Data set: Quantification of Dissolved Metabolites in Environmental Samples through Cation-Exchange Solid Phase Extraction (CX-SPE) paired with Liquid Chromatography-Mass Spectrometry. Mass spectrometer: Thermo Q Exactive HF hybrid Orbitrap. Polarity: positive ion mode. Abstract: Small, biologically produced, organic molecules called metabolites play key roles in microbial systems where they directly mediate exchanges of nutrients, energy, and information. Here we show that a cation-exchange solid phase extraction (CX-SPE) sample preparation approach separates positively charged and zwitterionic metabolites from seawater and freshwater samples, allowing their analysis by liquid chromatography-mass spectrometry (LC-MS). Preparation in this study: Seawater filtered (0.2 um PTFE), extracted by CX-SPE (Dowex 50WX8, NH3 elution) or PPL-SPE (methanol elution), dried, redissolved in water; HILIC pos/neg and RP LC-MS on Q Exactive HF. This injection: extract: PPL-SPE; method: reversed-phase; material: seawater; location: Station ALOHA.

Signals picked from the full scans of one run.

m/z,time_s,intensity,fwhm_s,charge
159.055,65,1.3e5,12,-
376.124,65,1.2e5,17,-
121.065,65,1.2e5,35,-
199.180,65,1.1e5,17,-
234.097,65,9.3e4,5,-
163.096,65,4.0e5,2,-
157.084,65,3.4e5,4,-
272.170,65,2.9e5,3,-
142.086,65,2.9e5,6,-
300.202,65,2.7e5,3,-
311.124,65,2.7e5,39,-
152.107,65,2.4e5,3,-
221.075,65,1.5e5,2,-
270.097,65,1.2e5,15,-
344.098,65,1.2e5,18,-
247.058,65,1.2e5,2,-
362.145,65,1.2e5,42,-
370.114,65,1.1e5,38,-
296.149,65,1.1e5,14,-
103.039,65,1.1e5,2,-
282.191,65,1.1e5,2,-
169.086,65,1.1e5,20,-
411.140,65,9.5e4,9,-
250.144,65,9.4e4,37,-
288.144,65,7.8e4,2,-
146.081,66,3.6e5,3,-
168.063,66,2.5e5,3,-
185.100,66,2.5e5,3,-
284.113,66,2.4e5,4,-
208.118,66,2.0e5,2,-
219.123,66,1.6e5,3,-
139.039,66,1.1e5,8,-
181.086,66,9.5e4,16,-
173.081,66,8.9e4,10,-
416.119,66,8.9e4,4,-
193.097,66,8.7e4,2,-
199.108,66,2.6e5,11,-
277.126,66,2.3e5,4,-
191.139,66,1.2e5,2,-
342.119,66,1.1e5,55,-
125.003,66,8.8e4,20,-
197.081,66,7.9e4,30,-
245.113,66,3.2e5,3,-
145.050,66,2.2e5,2,-
259.115,66,1.6e5,4,-
279.134,66,1.2e5,4,-
334.150,66,1.0e5,38,-
240.108,66,1.0e5,2,-
159.065,66,1.0e5,3,-
242.103,66,9.2e4,7,-
383.145,67,9.1e4,46,-
127.039,67,8.8e4,16,-
109.023,67,8.3e4,7,-
112.018,67,6.9e4,7,-
127.125,67,4.2e5,3,-
189.123,67,3.0e5,4,-
286.165,67,1.7e5,4,-
245.063,67,1.2e5,3,-
149.940,67,1.1e5,143,-
286.092,67,1.0e5,27,-
339.155,67,9.8e4,2,-
163.075,67,9.0e4,44,-
163.039,67,7.3e4,4,-
396.140,67,7.0e4,2,-
173.130,67,4.2e5,3,-
276.108,67,1.9e5,4,-
217.118,67,1.8e5,3,-
183.065,67,1.3e5,11,-
345.137,67,1.1e5,2,-
109.092,67,1.0e5,2,-
222.559,67,9.3e4,5,-
304.139,67,9.1e4,51,-
327.155,67,7.4e4,7,-
200.092,68,2.4e5,4,-
234.134,68,1.9e5,6,-
297.202,68,1.6e5,2,-
125.071,68,1.4e5,4,-
266.139,68,1.3e5,20,-
222.149,68,1.0e5,5,-
245.150,68,8.0e4,3,-
207.985,68,6.8e4,12,-
274.126,68,3.8e5,2,-
276.144,68,2.6e5,3,-
131.049,68,1.0e5,2,-
195.102,68,9.0e4,7,-
279.111,68,8.9e4,2,-
328.150,68,7.1e4,3,-
282.097,68,6.9e4,3,-
157.097,68,2.7e5,3,-
376.218,68,1.2e5,4,-
104.031,68,1.0e5,5,-
330.059,68,1.0e5,19,-
206.139,68,9.1e4,1,-
93.070,68,8.1e4,6,-
332.098,68,7.3e4,3,-
219.960,68,7.0e4,3,-
225.087,68,6.6e4,7,-
275.160,69,3.7e5,3,-
144.102,69,2.9e5,3,-
129.102,69,2.5e5,3,-
177.055,69,2.1e5,159,-
236.128,69,1.6e5,19,-
149.060,69,1.3e5,15,-
293.113,69,1.1e5,44,-
312.156,69,8.2e4,4,-
268.176,69,7.9e4,3,-
257.150,69,7.8e4,6,-
254.102,69,7.5e4,3,-
343.103,69,7.3e4,3,-
373.124,69,6.7e4,7,-
300.144,69,6.2e4,4,-
230.103,69,9.2e4,5,-
430.135,69,7.6e4,3,-
154.050,69,7.6e4,4,-
194.112,69,6.2e4,1,-
154.086,69,2.7e5,6,-
192.115,69,2.3e5,3,-
226.084,69,2.3e5,3,-
220.118,69,1.5e5,3,-
210.149,69,1.4e5,7,-
240.087,69,1.1e5,5,-
139.982,69,8.9e4,152,-
226.107,69,6.6e4,4,-
301.139,69,6.2e4,3,-
181.026,70,3.1e5,3,-
231.123,70,1.7e5,3,-
194.081,70,9.7e4,8,-
198.053,70,9.3e4,2,-
213.925,70,8.4e4,8,-
298.140,70,6.6e4,6,-
301.092,70,6.4e4,7,-
149.081,70,1.7e5,2,-
254.175,70,1.2e5,5,-
213.112,70,8.0e4,2,-
167.082,70,8.0e4,6,-
159.113,70,8.2e4,1,-
186.185,70,7.1e4,9,-
270.170,70,6.8e4,3,-
124.076,71,3.0e5,7,-
232.118,71,1.8e5,3,-
166.123,71,7.4e4,11,-
368.146,71,7.3e4,4,-
292.139,71,7.1e4,5,-
312.144,71,6.1e4,2,-
178.086,71,7.6e4,7,-
354.119,71,7.1e4,2,-
177.950,71,6.5e4,2,-
336.129,71,6.5e4,3,-
179.948,71,6.4e4,2,-
174.058,71,6.1e4,1,-
129.066,71,6.0e4,2,-
111.056,71,1.3e5,6,-
447.347,71,9.4e4,6,-
159.055,71,7.4e4,8,-
321.108,71,6.8e4,4,-
218.975,71,1.6e5,58,-
218.138,71,9.4e4,5,-
201.124,71,6.6e4,4,-
229.072,71,6.2e4,5,-
178.123,72,1.8e5,22,-
223.097,72,1.4e5,81,-
188.049,72,1.0e5,1,-
168.102,72,9.5e4,14,-
106.992,72,8.9e4,10,-
126.972,72,7.6e4,10,-
330.155,72,6.9e4,5,-
157.122,72,6.1e4,3,-
210.170,72,2.9e5,3,-
119.061,72,1.8e5,3,-
182.139,72,1.8e5,2,-
239.139,72,8.8e4,12,-
103.076,72,8.7e4,3,-
172.133,72,6.9e4,3,-
97.029,73,2.1e5,3,-
283.139,73,1.3e5,3,-
124.040,73,1.2e5,50,-
220.134,73,7.6e4,9,-
101.060,73,3.9e5,4,-
300.166,73,2.0e5,3,-
307.129,73,1.9e5,5,-
161.081,73,1.6e5,3,-
242.139,73,8.1e4,4,-
289.126,73,7.4e4,1,-
198.001,73,7.3e4,9,-
205.981,73,6.4e4,2,-
157.084,73,3.1e5,3,-
305.121,73,2.1e5,3,-
90.948,73,1.1e5,56,-
438.201,73,1.1e5,3,-
125.071,73,7.9e4,7,-
131.930,73,6.9e4,7,-
135.102,74,4.6e5,3,-
149.071,74,1.1e5,3,-
183.113,74,6.5e4,3,-
196.118,74,3.9e5,3,-
179.092,74,3.6e5,3,-
99.513,74,2.7e5,3,-
328.197,74,1.6e5,6,-
133.086,74,1.2e5,3,-
390.187,74,1.0e5,3,-
